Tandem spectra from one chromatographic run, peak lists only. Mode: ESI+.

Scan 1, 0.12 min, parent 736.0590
115.0383 / 10, 130.9996 / 9, 377.0154 / 5, 622.0322 / 29, 644.0127 / 100, 645.0093 / 12

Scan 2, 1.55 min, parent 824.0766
188.0700 / 33, 189.0741 / 4, 203.0520 / 20, 205.0964 / 15, 622.0285 / 100, 623.0312 / 10, 644.0093 / 16

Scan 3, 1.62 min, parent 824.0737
188.0702 / 31, 189.0756 / 5, 203.0519 / 46, 205.0996 / 12, 622.0297 / 100, 623.0278 / 18, 644.0109 / 21, 645.0212 / 5

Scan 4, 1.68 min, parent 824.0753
188.0714 / 6, 203.0521 / 100, 205.0554 / 4, 622.0400 / 11, 644.0085 / 32, 645.0188 / 6

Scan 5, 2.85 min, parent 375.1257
86.0956 / 4, 98.9713 / 7, 130.9983 / 5, 147.0443 / 5, 150.0936 / 5, 198.1123 / 8, 231.0801 / 6, 313.1255 / 30, 315.1066 / 14, 375.1273 / 100

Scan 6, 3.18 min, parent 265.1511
117.0327 / 21, 120.0798 / 5, 145.0278 / 79, 146.0308 / 6, 149.0590 / 17, 177.0538 / 100, 178.0573 / 10

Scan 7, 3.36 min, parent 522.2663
132.1015 / 30, 150.0905 / 15, 180.0682 / 15, 183.1097 / 11, 192.0638 / 20, 195.1095 / 9, 198.1127 / 19, 201.1238 / 19, 210.0758 / 18, 212.0903 / 11, 220.0595 / 9, 228.0868 / 14, 229.1202 / 12, 241.1542 / 24, 246.0977 / 39, 247.1004 / 12, 261.1278 / 20, 273.1224 / 9, 279.1332 / 100, 280.1364 / 24, 281.1518 / 10, 289.1217 / 12, 291.1345 / 19, 307.1289 / 33, 309.1434 / 49, 310.1476 / 10, 319.1288 / 27, 327.1541 / 65, 328.1568 / 18, 337.1386 / 32, 338.1410 / 10, 345.1652 / 22, 438.2251 / 53, 439.2266 / 13, 450.2241 / 15, 468.2296 / 26

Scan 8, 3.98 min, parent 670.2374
161.0584 / 5, 203.0516 / 100, 449.1927 / 17, 493.1826 / 27, 494.1829 / 6, 511.1914 / 12, 622.0281 / 33, 623.0339 / 6, 629.2589 / 19, 630.2628 / 7

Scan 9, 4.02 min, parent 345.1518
72.0814 / 13, 86.0971 / 49, 87.1009 / 6, 129.1015 / 6, 185.1660 / 36, 186.1664 / 5, 203.0477 / 6, 343.1727 / 5, 345.1512 / 100

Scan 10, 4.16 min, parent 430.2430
84.0790 / 6, 102.0902 / 7, 115.0387 / 13, 123.1174 / 11, 124.1205 / 7, 140.0691 / 6, 146.0566 / 7, 157.0970 / 6, 159.0639 / 26, 160.0689 / 6, 201.0062 / 7, 211.1443 / 9, 216.1227 / 100, 217.1250 / 19, 227.0670 / 5, 251.0747 / 5, 359.1475 / 5, 387.1639 / 8, 430.2446 / 7

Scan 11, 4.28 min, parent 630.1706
153.0192 / 14, 155.0807 / 6, 177.0538 / 12, 179.0366 / 9, 183.1479 / 5, 195.0303 / 5, 263.0558 / 7, 303.0874 / 55, 304.0914 / 14, 325.0682 / 27, 331.1002 / 100, 332.0998 / 12, 337.0544 / 9, 337.2205 / 9, 341.0298 / 8, 359.0369 / 5, 365.2171 / 11, 377.0555 / 6, 401.0584 / 5, 419.0651 / 7, 476.1171 / 9, 483.1096 / 46, 484.1173 / 6, 487.1264 / 12, 503.0855 / 4, 512.2814 / 7, 627.3417 / 9, 628.3474 / 10

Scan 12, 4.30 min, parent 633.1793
177.0083 / 3, 252.0988 / 2, 325.0671 / 3, 331.1006 / 16, 332.1060 / 3, 483.1337 / 3, 513.0705 / 2, 631.1779 / 3, 631.2592 / 3, 633.1810 / 100

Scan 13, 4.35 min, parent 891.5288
127.0380 / 4, 183.1490 / 4, 211.1480 / 5, 226.1198 / 11, 229.1559 / 19, 326.2062 / 86, 327.2120 / 14, 339.2057 / 7, 340.1581 / 12, 408.2309 / 5, 425.2476 / 11, 426.2562 / 5, 436.2243 / 4, 453.2452 / 55, 454.2496 / 7, 521.3068 / 6, 538.3370 / 47, 539.3345 / 9, 540.3419 / 5, 549.2976 / 10, 550.2972 / 7, 566.3274 / 100, 567.3291 / 25, 568.3240 / 6, 622.0383 / 5, 663.3871 / 9, 891.5322 / 81

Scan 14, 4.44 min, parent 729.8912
136.0748 / 100, 137.0773 / 6, 147.0421 / 7, 164.0671 / 6, 169.1333 / 39, 181.0964 / 60, 182.1028 / 9, 197.1279 / 9, 199.1080 / 9, 258.1074 / 16, 263.1316 / 9, 264.1372 / 9, 275.0991 / 27, 280.1613 / 7, 292.1274 / 77, 293.1318 / 11, 320.1586 / 10, 368.2321 / 7, 393.2330 / 10, 404.1490 / 11, 421.1693 / 43, 422.1836 / 9, 445.2872 / 6, 459.2315 / 7, 476.2739 / 8, 478.2583 / 7, 485.1891 / 9, 511.2353 / 6, 519.8084 / 16, 520.3110 / 8, 585.3349 / 6, 617.2896 / 9, 622.0309 / 10, 672.3846 / 22, 673.3970 / 6, 729.8937 / 9

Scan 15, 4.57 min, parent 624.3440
201.1228 / 5, 477.9884 / 4, 540.0071 / 12, 622.0286 / 100

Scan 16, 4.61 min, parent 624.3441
477.9887 / 4, 540.0060 / 11, 622.0286 / 100

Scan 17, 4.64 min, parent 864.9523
133.0610 / 6, 155.0796 / 6, 183.1498 / 6, 200.1015 / 8, 213.0838 / 5, 230.1123 / 100, 231.1171 / 14, 252.1335 / 8, 337.2226 / 19, 338.2234 / 4, 365.2188 / 11, 366.2168 / 5, 412.2206 / 6, 523.2495 / 4, 583.3448 / 4, 594.3248 / 29, 595.3363 / 9, 609.3302 / 9, 610.3337 / 6, 611.3386 / 4, 700.4015 / 4, 710.3744 / 5, 711.3888 / 6, 728.3909 / 8, 729.3980 / 6, 742.4070 / 5, 772.3943 / 6, 773.4182 / 4, 838.4460 / 11, 839.4577 / 5

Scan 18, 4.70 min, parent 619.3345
120.0802 / 17, 217.1322 / 7, 219.1485 / 24, 227.1007 / 8, 247.1431 / 12, 326.1703 / 7, 331.0992 / 12, 331.9533 / 7, 351.2004 / 5, 351.9586 / 5, 393.9711 / 15, 413.9746 / 8, 415.9712 / 8, 455.9887 / 10, 475.9939 / 15, 477.9888 / 22, 483.1111 / 7, 540.0059 / 61, 541.0054 / 5, 558.0172 / 20, 617.1829 / 100

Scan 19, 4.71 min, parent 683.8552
70.0637 / 12, 120.0789 / 70, 121.0841 / 8, 129.1026 / 22, 141.1035 / 11, 169.0963 / 22, 186.1227 / 15, 199.1045 / 7, 217.1328 / 32, 218.1367 / 7, 219.1475 / 100, 220.1481 / 7, 227.1001 / 28, 228.1075 / 6, 229.1534 / 12, 245.1245 / 15, 247.1427 / 63, 248.1451 / 15, 316.1596 / 6, 318.1795 / 17, 326.1708 / 34, 333.1808 / 12, 403.2046 / 8, 437.2010 / 6, 445.2458 / 7, 471.2303 / 7, 472.2247 / 6, 473.2361 / 7, 480.2375 / 10, 525.2751 / 10, 525.7640 / 15, 560.7823 / 17, 561.2903 / 10, 639.1663 / 11, 641.3305 / 6, 658.3543 / 13

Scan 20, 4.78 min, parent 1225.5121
255.0514 / 4, 287.0377 / 6, 315.1044 / 2, 405.1035 / 5, 407.1178 / 6, 449.0901 / 15, 450.0865 / 2, 451.1015 / 14, 452.1088 / 3, 468.2072 / 9, 469.2112 / 3, 587.1959 / 2, 611.2698 / 4, 619.2536 / 7, 631.2552 / 12, 632.2587 / 3, 655.2550 / 14, 656.2598 / 6, 669.2662 / 3, 699.3207 / 7, 700.3385 / 2, 737.3328 / 5, 738.3212 / 2, 779.3787 / 6, 781.3909 / 6, 797.3945 / 10, 798.3962 / 6, 799.4056 / 6, 815.3993 / 2, 1181.5226 / 3, 1182.5704 / 2, 1191.5074 / 3, 1207.4984 / 6, 1208.5013 / 3, 1209.5046 / 3, 1225.5098 / 100

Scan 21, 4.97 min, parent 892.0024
136.0749 / 67, 169.1336 / 27, 181.0971 / 47, 182.0970 / 6, 183.1487 / 29, 197.1275 / 24, 211.1437 / 23, 240.0987 / 7, 241.0843 / 7, 258.1089 / 16, 275.1010 / 22, 280.1656 / 8, 292.1293 / 100, 293.1334 / 18, 310.2136 / 15, 326.1721 / 7, 342.2370 / 43, 343.2389 / 8, 367.2359 / 6, 404.1465 / 11, 421.1710 / 54, 422.1779 / 15, 589.2834 / 5, 617.2903 / 11, 681.4186 / 24, 681.9193 / 15, 682.4220 / 9, 730.3770 / 14, 731.3790 / 7, 745.9365 / 7, 746.4501 / 8, 787.3890 / 7, 799.4812 / 6, 825.9559 / 9, 826.4523 / 11, 892.0024 / 55

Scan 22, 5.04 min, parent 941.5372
136.0747 / 58, 169.1325 / 16, 181.0965 / 32, 183.1488 / 11, 197.1274 / 21, 211.1437 / 21, 231.1699 / 22, 258.1097 / 13, 264.1337 / 9, 275.1021 / 19, 292.1290 / 95, 293.1312 / 12, 310.2119 / 11, 324.2273 / 12, 326.1704 / 8, 404.1451 / 10, 421.1718 / 76, 422.1758 / 16, 441.3080 / 33, 442.3101 / 10, 615.8695 / 12, 617.2955 / 18, 672.4094 / 9, 730.3760 / 27, 730.9537 / 19, 731.3786 / 10, 731.4531 / 19, 731.9558 / 9, 787.3960 / 9, 795.4738 / 8, 825.9539 / 20, 826.4534 / 17, 882.4976 / 20, 882.9949 / 16, 883.4999 / 12, 941.5364 / 100

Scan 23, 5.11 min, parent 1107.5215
121.0985 / 1, 363.0891 / 17, 364.0912 / 3, 365.1035 / 3, 467.1059 / 1, 491.2141 / 3, 492.2184 / 1, 562.2452 / 4, 562.7473 / 2, 563.2476 / 1, 765.4085 / 4, 766.4010 / 2, 767.4214 / 8, 768.4224 / 4, 769.4293 / 1, 1073.5449 / 1, 1074.5479 / 1, 1105.0074 / 1, 1107.5220 / 100

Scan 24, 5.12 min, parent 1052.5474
120.0802 / 7, 199.1108 / 5, 217.1329 / 23, 219.1481 / 10, 227.1022 / 38, 228.1065 / 8, 245.1276 / 15, 247.1416 / 5, 265.1540 / 5, 288.1704 / 6, 316.1678 / 9, 318.1783 / 11, 326.1709 / 34, 415.2328 / 11, 471.2278 / 15, 473.2365 / 9, 491.2494 / 100, 492.2532 / 34, 534.3054 / 7, 562.3022 / 15, 570.2978 / 16, 571.2948 / 9, 638.3236 / 7, 735.3753 / 92, 736.3755 / 32, 737.3774 / 11, 788.4019 / 12, 789.4022 / 6, 806.4105 / 25, 807.4090 / 11, 887.4769 / 14, 888.4617 / 8, 1048.5553 / 8, 1049.5714 / 15, 1050.5745 / 7, 1052.5483 / 61

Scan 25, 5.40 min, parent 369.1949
153.0206 / 4, 204.9276 / 4, 211.0628 / 8, 223.1051 / 4, 229.0776 / 8, 315.0871 / 6, 329.1051 / 6, 343.0805 / 100, 344.0808 / 5, 351.1845 / 5, 357.0987 / 9, 358.1060 / 12, 369.1956 / 8

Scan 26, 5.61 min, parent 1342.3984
227.1043 / 36, 228.1041 / 8, 249.1275 / 8, 296.1949 / 15, 300.1942 / 13, 308.1982 / 13, 326.1716 / 26, 340.1618 / 17, 355.1569 / 8, 365.2265 / 8, 409.2436 / 9, 455.2635 / 21, 463.2541 / 11, 475.2224 / 100, 476.2268 / 29, 477.2312 / 8, 537.3029 / 10, 555.3218 / 8, 556.3297 / 7, 583.3220 / 44, 584.3226 / 26, 585.3301 / 7, 638.3513 / 16, 707.3820 / 10, 810.4158 / 9, 908.4949 / 13, 933.5469 / 15, 1032.6099 / 33, 1033.6093 / 12, 1034.5972 / 8, 1057.5398 / 57, 1058.5514 / 13, 1059.5421 / 13, 1071.5830 / 8, 1072.5839 / 11, 1228.6774 / 11

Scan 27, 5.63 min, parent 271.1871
129.0707 / 6, 131.0000 / 31, 177.0099 / 5, 271.1864 / 100

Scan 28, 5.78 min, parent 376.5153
119.0842 / 8, 131.0003 / 14, 143.0533 / 5, 147.0781 / 18, 175.0745 / 26, 176.0812 / 5, 181.0877 / 6, 207.0998 / 100, 208.1037 / 9, 331.9570 / 5

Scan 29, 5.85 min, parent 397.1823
115.9595 / 6, 131.0001 / 10, 397.1828 / 100

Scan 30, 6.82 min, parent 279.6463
77.0379 / 4, 86.0963 / 29, 95.0843 / 10, 97.9675 / 10, 98.9845 / 11, 104.1053 / 19, 110.9736 / 12, 111.9794 / 5, 112.9887 / 18, 118.9202 / 16, 124.9991 / 60, 128.9857 / 4, 130.9974 / 7, 133.0989 / 5, 135.9206 / 8, 136.9308 / 33, 137.0629 / 7, 151.0457 / 5, 154.9407 / 19, 162.9460 / 29, 163.9540 / 5, 166.0616 / 20, 171.0304 / 5, 180.9560 / 23, 181.0248 / 20, 184.0729 / 100, 185.0454 / 4, 185.0751 / 5, 192.9561 / 11, 198.9685 / 7, 216.9822 / 8, 224.1022 / 7, 228.9820 / 7, 240.0999 / 16

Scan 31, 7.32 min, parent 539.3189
85.0262 / 7, 104.1070 / 6, 146.9816 / 5, 159.0685 / 5, 282.2807 / 4, 313.2748 / 6, 339.2835 / 4, 397.2958 / 100, 398.2957 / 25, 399.3029 / 9, 483.2461 / 4, 485.2615 / 13, 501.1970 / 5, 537.3420 / 62, 539.3183 / 56

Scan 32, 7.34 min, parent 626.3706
184.0722 / 11, 435.3110 / 22, 436.3164 / 6, 541.0076 / 10, 559.0233 / 4, 623.0336 / 100, 624.0363 / 29

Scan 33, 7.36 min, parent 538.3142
85.0259 / 6, 95.0842 / 5, 110.0606 / 5, 159.0640 / 6, 164.9303 / 5, 184.0713 / 5, 239.2350 / 6, 282.2835 / 6, 397.2961 / 100, 398.2945 / 34, 399.2957 / 6

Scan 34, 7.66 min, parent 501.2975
120.9657 / 10, 195.0016 / 13, 341.3048 / 43, 342.3088 / 10, 381.2956 / 6, 443.2539 / 18, 461.2639 / 100, 462.2681 / 19

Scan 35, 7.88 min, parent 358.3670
102.0906 / 6, 184.0743 / 5, 340.3577 / 12, 358.3667 / 100

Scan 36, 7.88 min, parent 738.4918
86.0997 / 4, 184.0735 / 100, 477.3543 / 8, 479.3741 / 11, 688.4534 / 10, 689.4471 / 5

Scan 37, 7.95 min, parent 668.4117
137.0586 / 24, 184.0726 / 54, 185.0752 / 8, 267.2694 / 5, 341.3037 / 9, 477.3572 / 100, 478.3612 / 37, 479.3649 / 8, 634.3986 / 8

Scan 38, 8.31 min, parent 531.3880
319.0981 / 3, 531.3866 / 100

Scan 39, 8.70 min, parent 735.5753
184.0728 / 75, 185.0765 / 5, 379.2816 / 100, 380.2846 / 16

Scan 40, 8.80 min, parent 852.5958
184.0724 / 100, 185.0762 / 6, 764.5106 / 4, 852.5880 / 17

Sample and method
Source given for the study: food metagenome
Instrument: maXis
Preparation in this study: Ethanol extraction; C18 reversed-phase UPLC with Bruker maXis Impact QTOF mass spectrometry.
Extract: ethanol
Material: food
Method: C18 RP-UPLC, Bruker maXis Impact QTOF
Study: ONR - Human Diet - QTOF
